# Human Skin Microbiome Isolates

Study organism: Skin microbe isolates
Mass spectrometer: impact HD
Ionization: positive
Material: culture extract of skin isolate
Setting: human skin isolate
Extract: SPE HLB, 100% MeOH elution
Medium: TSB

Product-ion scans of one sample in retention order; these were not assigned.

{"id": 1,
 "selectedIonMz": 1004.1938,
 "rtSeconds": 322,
 "mz_values": [344.1462, 327.1191, 212.0847, 345.1501, 346.1540, 1004.1958, 247.0876, 248.0954, 644.2761, 509.1613, 512.2023, 362.0902, 385.2688, 184.0901, 228.1526],
 "intensity_values": [1000, 199, 148, 114, 66, 56, 55, 54, 52, 47, 47, 46, 38, 30, 30]}

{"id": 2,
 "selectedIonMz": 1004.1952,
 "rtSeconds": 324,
 "mz_values": [344.1463, 212.0846, 1004.1924, 345.1504, 327.1161, 247.0883, 644.2657, 743.3256, 509.1750, 362.0911, 323.1255],
 "intensity_values": [1000, 167, 121, 120, 119, 94, 66, 64, 48, 48, 40]}

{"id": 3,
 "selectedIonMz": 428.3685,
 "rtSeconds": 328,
 "mz_values": [309.2677, 310.2715, 130.9752, 428.3627, 355.2057, 311.2773, 133.0746, 120.0514, 223.0394, 109.0697, 227.1845],
 "intensity_values": [1000, 291, 131, 77, 70, 69, 67, 65, 62, 55, 55]}

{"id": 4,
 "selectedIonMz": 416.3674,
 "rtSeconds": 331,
 "mz_values": [297.2669, 298.2682, 283.2496, 416.3666, 148.9861, 299.2743],
 "intensity_values": [1000, 274, 219, 112, 37, 28]}

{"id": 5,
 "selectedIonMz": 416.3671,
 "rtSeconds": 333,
 "mz_values": [297.2665, 283.2500, 298.2692, 284.2541, 416.3693, 107.0543],
 "intensity_values": [1000, 613, 297, 199, 108, 35]}

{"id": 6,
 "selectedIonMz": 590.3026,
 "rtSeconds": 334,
 "mz_values": [311.2831, 312.2873, 244.0679, 510.3392, 547.2793, 313.2891],
 "intensity_values": [1000, 270, 65, 55, 52, 26]}

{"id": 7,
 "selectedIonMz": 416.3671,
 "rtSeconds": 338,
 "mz_values": [311.2831, 132.0752, 312.2878, 416.3692, 283.2510, 114.0638, 150.0881, 133.0778, 119.0563, 297.2739, 284.2557, 95.0556, 85.0685, 70.0288, 116.0443],
 "intensity_values": [1000, 841, 353, 346, 137, 105, 88, 77, 73, 65, 41, 40, 34, 32, 32]}

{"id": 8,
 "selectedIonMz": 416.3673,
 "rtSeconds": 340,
 "mz_values": [311.2840, 132.0755, 416.3658, 312.2873, 150.0889, 313.2950, 114.0636, 88.0403, 84.0465, 119.0551, 140.0439, 133.0800, 283.2513],
 "intensity_values": [1000, 840, 257, 231, 98, 59, 53, 41, 37, 28, 27, 26, 25]}

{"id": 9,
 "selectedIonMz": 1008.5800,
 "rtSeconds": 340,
 "mz_values": [1008.5795, 344.1471, 345.1530, 909.4921, 910.5092, 809.4502, 532.3288, 327.1179, 328.1200, 212.0832, 624.3497, 810.4504, 519.2526, 315.1825],
 "intensity_values": [1000, 40, 15, 12, 11, 9, 9, 8, 8, 8, 8, 6, 6, 5]}

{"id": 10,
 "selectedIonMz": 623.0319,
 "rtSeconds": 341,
 "mz_values": [540.0032, 623.0316, 477.9851, 558.0150, 393.9633, 475.9897, 455.9840, 415.9654, 413.9714, 331.9440, 351.9522, 541.0073, 457.9786, 289.9303, 373.9565, 353.9490, 125.9644, 329.9473, 269.9237, 287.9346, 395.9579, 291.9263],
 "intensity_values": [1000, 873, 404, 304, 235, 234, 222, 170, 164, 145, 98, 89, 76, 72, 58, 50, 48, 46, 46, 44, 44, 43]}

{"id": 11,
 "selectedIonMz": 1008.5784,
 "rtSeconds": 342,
 "mz_values": [1008.5779, 344.1462, 909.5081, 532.3214, 809.4586, 910.5132, 519.2595, 624.3536, 345.1502, 212.0856, 810.4518, 327.1259, 791.4528, 120.0550, 607.3546, 534.3193, 520.2590, 911.5239],
 "intensity_values": [1000, 36, 24, 19, 14, 12, 9, 9, 9, 8, 8, 8, 7, 6, 6, 6, 5, 5]}

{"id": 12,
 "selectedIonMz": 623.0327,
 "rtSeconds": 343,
 "mz_values": [540.0038, 623.0313, 477.9851, 558.0146, 393.9635, 455.9826, 475.9889, 415.9673, 331.9424, 413.9709, 541.0048, 351.9515, 289.9313, 457.9780, 373.9547, 353.9465, 290.9139, 559.0177, 395.9588, 329.9500, 333.9387, 620.4418],
 "intensity_values": [1000, 863, 375, 310, 223, 206, 197, 146, 134, 126, 89, 87, 69, 63, 48, 47, 45, 44, 42, 41, 41, 39]}
